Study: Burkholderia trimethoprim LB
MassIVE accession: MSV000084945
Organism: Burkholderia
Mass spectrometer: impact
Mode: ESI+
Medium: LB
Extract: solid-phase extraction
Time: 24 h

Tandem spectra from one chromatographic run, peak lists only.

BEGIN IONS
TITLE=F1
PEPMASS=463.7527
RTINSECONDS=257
70.0700 54
72.0859 5
84.0503 9
84.0868 4
86.1024 15
98.0667 4
101.0779 5
110.0796 4
116.0782 6
120.0888 18
126.0636 6
129.1111 6
148.0702 3
169.1448 9
183.1616 6
195.1257 4
197.1419 12
209.1057 4
211.1589 6
217.1481 13
226.1708 3
227.1192 5
229.1710 6
245.1302 100
246.1332 13
263.1580 6
264.1598 4
341.7238 3
342.2043 8
361.2334 8
407.2750 5
END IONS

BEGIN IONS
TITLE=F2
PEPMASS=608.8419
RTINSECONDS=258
70.0701 40
72.0860 11
86.0661 10
86.1020 5
89.1134 10
110.0788 6
113.0784 5
131.0903 10
183.0885 5
183.1617 39
184.1643 6
211.1576 6
215.2267 4
238.1354 8
244.1458 6
247.1932 13
257.2041 5
266.1318 61
267.1348 8
328.2451 5
334.2332 15
351.2266 80
352.2306 17
379.2236 32
380.2261 6
428.2469 4
465.2624 11
478.2982 8
496.3110 100
497.3143 24
498.3169 5
END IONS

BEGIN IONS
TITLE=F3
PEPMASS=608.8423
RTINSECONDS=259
70.0697 47
72.0857 10
86.0655 11
86.1014 6
89.1132 8
110.0780 4
113.0781 4
114.0620 4
120.0881 4
131.0897 12
183.0891 4
183.1606 42
184.1635 7
211.1566 6
215.1523 4
215.2231 4
229.1700 7
238.1331 8
244.1434 9
247.1915 15
257.2023 4
266.1300 62
267.1339 8
328.2439 5
334.2301 12
351.2245 85
352.2274 18
379.2220 30
380.2263 8
465.2613 11
478.2973 7
496.3070 100
497.3107 31
510.7979 4
END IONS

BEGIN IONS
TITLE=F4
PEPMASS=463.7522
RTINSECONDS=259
70.0697 67
71.0726 5
72.0853 7
84.0500 9
84.0864 3
86.1021 17
98.0664 6
101.0774 6
110.0789 5
116.0772 5
120.0885 19
126.0624 7
129.1110 6
148.0692 3
167.1273 3
169.1440 10
181.1082 4
183.1603 4
195.1237 5
197.1405 14
209.1044 4
211.1572 9
217.1466 18
226.1683 6
227.1168 5
229.1694 8
245.1282 100
246.1317 12
263.1560 9
264.1591 4
342.2023 8
361.2311 7
407.2717 7
END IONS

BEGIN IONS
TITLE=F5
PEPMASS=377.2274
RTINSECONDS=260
70.0688 86
72.0846 17
84.0487 7
86.0646 11
86.1011 28
88.0802 10
100.0809 31
101.0769 12
105.1074 7
113.0769 6
115.0925 6
116.0766 7
120.0871 15
127.1183 16
128.1139 9
130.0564 18
131.0882 7
145.1047 9
147.0836 28
159.1001 6
167.0895 7
169.1422 20
173.1371 94
174.1401 9
183.1583 10
197.1381 9
201.1336 47
211.1550 12
212.1135 13
227.1139 15
229.1652 12
244.1411 100
245.1440 15
310.2278 8
313.1766 22
314.2243 10
END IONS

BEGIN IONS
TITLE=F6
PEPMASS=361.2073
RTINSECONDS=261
68.0527 7
70.0679 54
72.0836 49
85.0794 6
86.0634 100
86.0997 9
89.1109 24
109.1053 10
110.0748 5
113.0753 42
114.0595 49
116.0741 7
127.1166 62
128.1193 7
131.0865 96
132.0895 7
143.1229 8
146.0507 9
173.0623 7
191.0736 19
199.0783 6
200.1109 10
201.0588 6
201.1308 8
219.0691 7
244.1019 6
244.1385 13
247.1877 14
257.1961 17
263.1493 12
281.1498 7
282.1577 13
289.1616 22
298.1675 60
334.2220 16
352.2171 7
END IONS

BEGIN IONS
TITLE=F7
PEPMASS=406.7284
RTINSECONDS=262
70.0681 38
71.0716 2
72.0836 8
83.0640 2
84.0480 10
86.1001 21
101.0755 5
102.0592 13
110.0759 3
116.0750 3
129.0707 4
133.0661 9
152.1129 2
169.1395 3
196.1519 16
197.1357 25
198.1387 2
213.0948 18
214.1633 19
215.1471 5
224.1480 9
225.1322 10
230.1219 100
231.1259 10
242.1598 10
243.1433 5
329.1954 2
353.1972 6
354.1795 3
371.2064 9
372.2090 2
END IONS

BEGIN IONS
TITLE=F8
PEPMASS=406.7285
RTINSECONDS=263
70.0676 53
72.0832 8
84.0468 10
84.0833 6
86.0989 28
101.0740 6
102.0579 10
110.0745 7
116.0743 8
120.0848 5
129.0701 5
129.1064 7
133.0646 10
196.1499 12
197.1334 24
213.0938 18
214.1607 17
215.1459 8
224.1450 9
225.1300 12
229.1616 5
230.1200 100
231.1245 12
242.1577 12
353.1924 7
371.2025 11
END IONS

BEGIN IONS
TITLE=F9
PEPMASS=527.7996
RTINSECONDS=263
70.0671 63
71.0705 4
72.0828 5
84.0469 5
84.0831 4
86.0989 18
98.0626 6
101.0738 5
106.0528 9
120.0841 9
126.0582 7
129.1059 7
147.1165 4
169.1378 21
173.1331 31
183.1536 7
197.1335 20
199.1134 4
201.1287 22
211.1498 9
212.1081 4
215.1445 100
216.1481 11
217.1395 13
245.1350 17
302.1790 12
314.2165 5
328.2328 8
358.2214 5
373.2195 8
415.7524 4
424.7573 8
425.2601 5
474.2942 7
478.2782 8
478.7794 4
END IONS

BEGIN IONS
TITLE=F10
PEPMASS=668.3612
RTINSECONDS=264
70.0663 27
86.0981 4
125.0724 2
167.0840 11
183.1523 3
184.1107 16
195.0797 10
201.1264 14
212.1061 54
213.1089 6
229.1217 3
229.1579 100
230.1612 14
243.1371 3
264.1381 4
267.1378 3
309.1497 8
326.1761 6
343.2021 5
440.2214 8
440.2570 63
441.2263 2
441.2604 16
668.3707 50
END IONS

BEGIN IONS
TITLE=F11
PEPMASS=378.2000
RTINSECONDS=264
70.0664 100
71.0697 5
72.0819 10
86.0978 49
116.0722 7
118.0880 5
120.0827 26
131.0834 5
132.1039 8
157.0633 13
167.0839 15
171.0942 4
175.0740 12
182.0986 4
183.1512 8
184.1114 11
195.0801 7
201.1257 7
203.0692 16
209.1107 10
212.1057 49
213.1095 5
215.1222 5
215.1427 12
229.1582 52
230.1608 7
233.1679 7
237.1057 6
243.1165 7
244.1327 6
261.1644 6
263.1425 15
309.1509 8
316.1555 6
369.6921 11
376.2164 6
END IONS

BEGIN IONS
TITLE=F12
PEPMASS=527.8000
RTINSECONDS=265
70.0665 100
72.0821 10
84.0455 7
84.0826 7
86.0980 24
98.0621 8
101.0725 9
106.0513 28
120.0830 11
129.1041 9
147.1153 8
169.1358 38
173.1307 27
183.1519 21
197.1315 28
201.1263 20
211.1476 19
215.1420 79
216.1473 6
217.1373 18
229.1575 8
244.1341 7
245.1332 21
302.1755 22
308.2023 8
328.2289 7
358.2188 8
373.2140 12
403.2249 8
415.7485 8
424.7546 22
425.2543 9
474.2861 19
474.7908 9
478.2740 12
527.8064 100
END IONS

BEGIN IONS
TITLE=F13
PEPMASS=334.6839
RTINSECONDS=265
69.0708 3
70.0663 70
71.0702 3
86.0979 33
88.0404 5
110.0728 9
120.0831 8
125.0730 9
139.0886 2
141.1044 9
156.1042 12
167.0844 15
183.1154 4
183.1523 4
184.1101 11
193.1362 3
195.0810 9
201.1262 100
202.1294 8
212.1060 49
213.1101 7
229.1216 12
229.1579 52
230.1605 6
239.1419 4
309.1524 5
326.1759 4
330.1976 6
END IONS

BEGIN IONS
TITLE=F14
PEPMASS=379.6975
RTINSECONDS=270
70.0666 100
71.0702 5
72.0824 16
86.0986 11
110.0737 5
116.0727 25
118.0885 8
120.0831 23
146.0627 12
153.1053 7
159.0955 5
166.0893 9
171.0949 22
181.0959 10
182.0994 17
199.1256 8
209.1113 38
210.0958 6
210.1141 6
215.1220 18
215.1426 49
216.1459 5
217.1383 9
220.0798 6
222.0948 7
226.1372 11
237.1069 23
243.1167 26
254.1327 7
263.1434 50
264.1466 9
283.1650 6
306.1659 6
307.1658 7
371.1906 6
379.7032 7
END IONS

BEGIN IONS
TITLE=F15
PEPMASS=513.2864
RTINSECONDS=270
70.0666 59
72.0821 17
84.0462 9
86.0985 12
101.0729 6
118.0884 7
120.0830 21
126.0574 6
129.1040 5
169.1372 8
171.1521 22
183.1525 5
195.1160 8
197.1316 5
199.1119 7
199.1474 20
211.1479 4
215.1428 8
217.1375 16
227.1062 8
229.1584 9
244.1714 4
245.1183 100
246.1218 12
272.1655 8
284.1451 8
342.1882 17
344.1882 17
345.1919 4
358.2193 6
413.7524 10
414.2262 15
414.7289 8
424.7562 5
427.2778 5
455.2726 10
END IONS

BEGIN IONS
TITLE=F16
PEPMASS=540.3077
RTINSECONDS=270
70.0667 38
86.0982 23
110.0735 4
116.0731 3
120.0835 3
126.0575 6
126.0931 4
129.1043 4
141.1046 4
155.1212 7
167.0862 3
169.1368 7
183.1164 7
183.1527 7
186.1265 4
195.1162 5
197.1319 7
200.1430 50
211.1485 5
215.1429 100
216.1459 10
217.1377 8
226.1594 5
228.1384 26
229.1433 4
229.1595 5
230.1180 4
244.1348 5
245.1329 6
308.2031 8
316.1924 8
409.2509 8
417.7471 4
426.7529 6
427.2537 5
531.3098 4
END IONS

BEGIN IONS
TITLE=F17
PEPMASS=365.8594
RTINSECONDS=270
70.0665 65
71.0703 4
84.0461 12
84.0824 11
86.0985 4
94.0665 4
102.0570 6
104.0547 12
110.0733 30
116.0728 20
120.0830 20
122.0624 7
129.1045 19
130.0883 5
139.0892 3
147.1155 8
156.0800 4
166.0638 3
167.0845 100
168.0878 9
176.1219 3
185.0950 10
215.0882 21
217.1373 32
218.1404 5
226.1586 11
229.1594 5
233.0998 9
235.1230 6
243.0843 9
244.1701 26
245.1333 17
253.1337 3
279.1707 11
296.1888 5
340.1382 4
END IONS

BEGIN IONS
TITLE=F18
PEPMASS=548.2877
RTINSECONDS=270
70.0666 27
84.0828 3
86.0976 7
102.0567 5
104.0545 6
110.0734 12
116.0728 13
120.0827 6
129.1044 8
147.0788 4
156.0794 5
167.0842 17
183.1536 4
185.0953 24
201.1270 8
211.1470 4
217.1375 23
226.1595 19
229.1585 11
233.0996 16
235.1237 9
244.1330 4
244.1704 3
245.1322 8
251.1547 6
253.1337 10
261.0947 4
321.2347 4
339.2472 5
407.2476 3
418.2534 6
434.2475 6
448.3090 3
476.3058 5
539.2894 4
548.2950 100
END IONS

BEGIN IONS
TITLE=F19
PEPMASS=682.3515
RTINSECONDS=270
70.0666 62
72.0825 12
86.0982 12
101.0724 41
104.0554 11
110.0734 100
126.0566 13
181.1002 12
183.1525 53
195.1188 14
199.1129 12
207.1268 45
211.1483 31
213.1277 12
229.1582 29
235.1228 63
266.1289 41
278.1547 27
296.1657 29
326.2140 34
339.2088 15
341.2229 14
363.1847 49
395.2366 18
396.2043 20
499.2649 23
499.7672 13
513.2632 21
513.7650 16
521.7750 17
522.2787 11
528.7659 15
529.2659 11
577.2933 26
577.7980 19
680.3629 17
END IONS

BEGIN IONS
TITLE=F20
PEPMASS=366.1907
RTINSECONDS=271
70.0674 72
71.0709 4
84.0471 12
84.0833 13
86.0996 3
94.0683 3
102.0579 3
104.0559 10
110.0746 20
116.0740 13
120.0845 17
122.0636 8
129.1060 18
130.0900 11
147.1169 16
156.0811 3
166.0659 2
167.0863 100
168.0898 8
185.0980 7
195.0824 3
215.0908 20
216.0946 2
217.1399 32
218.1437 4
226.1616 8
229.1623 5
233.1015 5
235.1263 3
243.0871 11
244.1727 54
245.1373 14
245.1556 18
279.1740 6
296.1924 3
340.1432 7
END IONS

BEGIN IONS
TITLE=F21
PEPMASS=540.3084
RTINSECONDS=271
70.0675 34
86.0991 19
110.0746 3
116.0744 3
126.0591 4
126.0947 4
129.1058 4
141.1068 6
155.1220 8
167.0861 4
169.1393 3
183.1187 6
183.1549 8
185.0970 3
195.1189 5
197.1355 4
200.1453 47
201.1491 5
211.1494 7
215.1453 100
216.1482 10
217.1407 6
226.1618 4
228.1409 23
229.1443 4
244.1368 5
245.1350 4
308.2070 8
316.1957 10
408.7483 3
409.2514 7
417.7515 5
426.7574 5
427.2610 3
531.3192 3
538.7961 4
END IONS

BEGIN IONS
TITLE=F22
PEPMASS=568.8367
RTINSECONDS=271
70.0673 23
72.0828 2
86.0990 9
110.0747 4
115.0915 2
116.0736 3
129.1062 6
133.0646 4
169.1381 3
183.1550 3
198.1304 3
211.1506 2
212.1086 2
213.0929 8
215.1452 3
226.1255 11
227.1250 3
229.1613 4
230.1202 100
231.1230 12
243.1413 4
244.1378 3
329.1925 3
339.2128 6
468.2587 8
567.3175 4
END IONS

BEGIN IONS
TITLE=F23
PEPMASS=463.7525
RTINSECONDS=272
70.0675 46
71.0713 3
72.0833 5
84.0471 10
86.0996 10
98.0629 3
101.0741 5
110.0755 6
116.0740 4
120.0843 12
126.0589 4
129.1054 2
148.0647 3
167.1227 3
169.1386 8
181.1010 3
183.1538 3
195.1185 5
197.1346 10
199.1144 2
209.0986 4
217.1400 15
227.1112 5
233.1711 2
245.1207 100
246.1248 11
263.1459 9
294.1916 2
341.7101 2
342.1910 8
358.2249 2
427.2840 3
441.2634 2
END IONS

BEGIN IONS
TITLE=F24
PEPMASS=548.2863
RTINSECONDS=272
70.0677 100
86.0992 28
102.0580 17
104.0560 14
110.0745 41
116.0745 29
120.0842 24
129.1063 24
147.0807 19
167.0864 47
183.1545 12
185.0979 63
201.1293 18
211.1507 14
215.1449 14
217.1394 59
226.1618 62
229.1619 36
233.1029 50
235.1257 22
244.1360 13
251.1574 14
253.1375 27
261.0969 13
END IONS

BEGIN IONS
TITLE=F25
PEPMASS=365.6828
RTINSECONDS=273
70.0683 67
71.0718 3
84.0481 8
84.0846 15
94.0688 2
101.1115 3
104.0572 10
110.0757 6
116.0753 6
120.0857 13
122.0648 8
129.1077 14
130.0916 14
139.0930 2
147.1185 24
167.0881 100
168.0915 9
195.0838 3
215.0935 22
216.0973 2
217.1421 28
218.1454 4
226.1645 8
229.1642 2
243.0901 12
244.1754 82
245.1585 27
279.1773 2
340.1465 11
341.1494 2
END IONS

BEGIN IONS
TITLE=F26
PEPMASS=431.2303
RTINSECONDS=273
70.0681 51
72.0838 5
84.0472 3
84.0846 12
86.1002 100
87.1033 5
101.1109 3
102.0591 9
104.0571 16
110.0760 6
116.0750 7
120.0856 12
129.1075 16
130.0912 8
147.1186 23
167.0887 6
182.1035 4
183.1568 3
185.0992 9
209.1148 6
215.1477 51
216.1523 9
217.1431 19
226.1645 8
233.1045 12
237.1124 4
243.1437 65
244.1445 9
244.1754 48
245.1402 9
245.1787 6
261.1039 5
263.1498 30
264.1520 4
391.2502 5
END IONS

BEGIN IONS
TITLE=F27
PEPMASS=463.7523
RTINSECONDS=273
70.0681 39
71.0718 3
72.0840 4
84.0477 8
86.1000 7
98.0637 5
101.0751 5
110.0759 2
116.0747 3
120.0854 12
126.0594 4
148.0662 2
167.1239 3
169.1406 8
181.1057 2
195.1205 3
197.1367 11
199.1169 2
209.1022 2
217.1426 14
227.1132 3
245.1233 100
246.1264 13
263.1494 3
294.1938 3
341.7121 3
342.1956 8
358.2268 2
455.2838 4
END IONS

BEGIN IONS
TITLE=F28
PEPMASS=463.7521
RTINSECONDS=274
70.0689 37
72.0849 3
84.0490 7
86.1012 8
98.0657 3
101.0764 5
110.0781 3
116.0772 3
120.0872 13
126.0618 5
148.0683 4
167.1269 2
169.1422 7
181.1071 2
195.1231 4
197.1387 12
199.1179 2
209.1028 3
217.1451 13
227.1153 3
245.1262 100
246.1297 11
263.1520 3
294.1959 3
341.7169 3
342.1999 8
427.2927 3
455.2869 4
END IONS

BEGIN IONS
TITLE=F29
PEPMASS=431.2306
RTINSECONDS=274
70.0693 60
72.0860 5
84.0490 4
84.0850 10
86.1012 100
102.0606 7
104.0588 11
110.0775 5
116.0767 6
120.0872 12
129.1091 14
130.0938 7
147.1208 19
167.0893 4
182.1051 5
185.1016 9
209.1187 7
215.1507 59
216.1535 8
217.1454 19
226.1669 6
233.1065 12
237.1151 5
243.1468 71
244.1509 7
244.1783 44
245.1446 6
245.1805 8
261.1049 7
263.1525 36
264.1556 6
374.1940 5
429.2538 5
END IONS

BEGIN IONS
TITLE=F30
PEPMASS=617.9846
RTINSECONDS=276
70.0701 33
72.0855 5
86.1029 4
104.0598 11
110.0786 19
116.0780 8
120.0886 27
126.0634 6
130.0589 5
147.0858 15
155.1025 9
181.0843 5
183.1607 12
195.1262 5
211.1581 9
217.1477 28
229.1691 5
233.1106 6
235.1346 8
244.1449 77
245.1456 27
261.1075 6
263.1554 7
266.1419 17
278.1685 13
293.1785 5
296.1805 9
314.6721 15
315.1725 4
341.2042 100
342.2077 16
360.2143 13
363.2002 10
395.2560 8
419.7465 9
420.2477 6
END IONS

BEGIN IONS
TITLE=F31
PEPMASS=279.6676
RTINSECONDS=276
70.0699 92
72.0857 47
98.0665 4
103.0609 5
120.0884 100
121.0913 9
126.0633 4
166.0966 32
169.1448 8
171.1603 26
182.1297 10
183.1426 27
197.1418 6
199.1569 27
263.1561 7
END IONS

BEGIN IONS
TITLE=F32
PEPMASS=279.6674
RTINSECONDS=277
70.0702 88
72.0862 41
103.0616 5
120.0892 100
121.0931 8
126.0637 4
166.0978 30
167.1284 6
169.1451 7
171.1613 23
182.1307 7
183.1435 31
197.1419 8
199.1578 30
231.1285 4
263.1573 9
END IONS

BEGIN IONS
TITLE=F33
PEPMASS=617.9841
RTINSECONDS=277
70.0703 30
72.0859 4
101.0778 6
104.0598 7
110.0791 15
116.0788 9
120.0895 23
147.0861 14
155.1023 6
181.0853 4
183.1616 9
185.1042 4
195.1260 7
211.1579 9
217.1486 29
229.1711 5
233.1116 8
235.1354 8
244.1461 67
245.1478 27
261.1095 7
263.1573 5
266.1440 13
278.1685 13
293.1828 4
296.1816 10
314.6732 13
341.2055 100
342.2091 20
360.2173 15
363.2025 10
395.2590 5
405.7509 5
419.7488 9
420.2495 6
616.3623 6
END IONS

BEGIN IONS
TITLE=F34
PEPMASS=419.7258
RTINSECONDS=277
70.0701 50
71.0734 3
86.1025 4
110.0793 2
116.0781 2
120.0890 6
127.0955 5
133.0698 5
138.1366 2
155.0918 24
156.0953 2
183.1618 14
213.1019 10
217.1486 17
230.1289 100
231.1331 11
240.1875 4
245.1452 10
252.1513 4
337.2465 8
365.2430 14
366.2469 3
399.2300 3
END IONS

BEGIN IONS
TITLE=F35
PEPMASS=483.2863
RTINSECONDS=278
70.0700 34
74.0651 3
84.0502 4
86.1023 10
98.0667 4
101.0778 3
126.0632 4
169.1447 2
183.1611 14
195.1257 3
211.1578 16
212.1610 2
215.1528 100
216.1564 11
230.1288 3
294.2007 3
308.2171 7
312.2124 3
316.2073 9
376.2462 3
391.2598 4
409.2714 4
415.7689 3
417.7675 2
421.3086 3
424.7756 4
425.2767 2
426.2993 2
474.3132 14
474.8129 9
475.3127 3
END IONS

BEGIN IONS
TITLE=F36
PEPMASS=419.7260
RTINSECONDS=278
70.0700 48
86.1025 3
116.0782 2
120.0884 5
127.0949 6
133.0698 5
155.0918 28
156.0943 3
183.1612 11
213.1017 10
217.1482 18
218.1515 2
230.1285 100
231.1312 10
240.1863 4
245.1450 10
252.1517 5
302.1703 2
337.2459 9
338.2469 2
365.2429 14
366.2462 3
399.2307 4
END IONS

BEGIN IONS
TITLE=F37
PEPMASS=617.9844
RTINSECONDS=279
70.0699 41
86.1025 6
101.0778 5
104.0594 8
110.0789 18
116.0781 12
120.0886 26
147.0871 15
152.0917 8
155.1030 5
181.0832 7
183.1610 11
185.1034 5
195.1248 7
211.1578 13
217.1475 45
229.1699 11
233.1118 11
235.1349 9
244.1451 78
245.1448 34
247.1710 7
261.1066 11
263.1570 10
265.1833 7
266.1422 13
278.1694 12
293.1811 12
296.1805 9
314.6729 14
341.2047 100
342.2086 18
360.2155 21
363.2021 14
395.2557 5
419.7475 7
END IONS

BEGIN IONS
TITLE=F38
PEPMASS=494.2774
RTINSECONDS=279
70.0700 100
86.1022 55
98.0662 10
102.0614 9
110.0788 15
116.0785 22
120.0886 12
126.0632 7
129.1111 21
147.0861 10
167.0913 11
183.1609 32
185.1038 17
211.1579 36
215.1538 12
217.1472 20
226.1698 21
229.1705 17
230.1750 9
233.1111 17
261.1071 12
365.2437 31
365.7424 14
437.7646 31
438.2665 14
END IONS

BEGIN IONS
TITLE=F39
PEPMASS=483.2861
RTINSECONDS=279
70.0693 34
74.0644 3
84.0494 3
86.1015 10
98.0659 3
101.0769 3
126.0621 4
169.1432 2
183.1595 13
195.1242 3
211.1561 16
215.1510 100
216.1544 12
230.1268 3
294.1978 3
308.2145 7
312.2097 3
316.2044 10
376.2426 3
391.2570 4
409.2681 4
415.7659 4
416.2664 2
417.7633 2
421.3055 3
424.7716 4
425.2731 2
426.2957 2
474.3093 14
474.8089 9
475.3095 3
END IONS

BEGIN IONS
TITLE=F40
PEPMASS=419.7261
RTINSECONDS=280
70.0694 50
71.0731 2
86.1018 3
110.0777 2
116.0775 2
120.0879 5
127.0939 6
133.0686 5
155.0902 29
183.1593 12
213.0991 10
217.1462 16
230.1264 100
231.1297 11
240.1852 4
245.1428 11
252.1483 5
337.2429 9
365.2390 15
366.2433 3
399.2252 4
END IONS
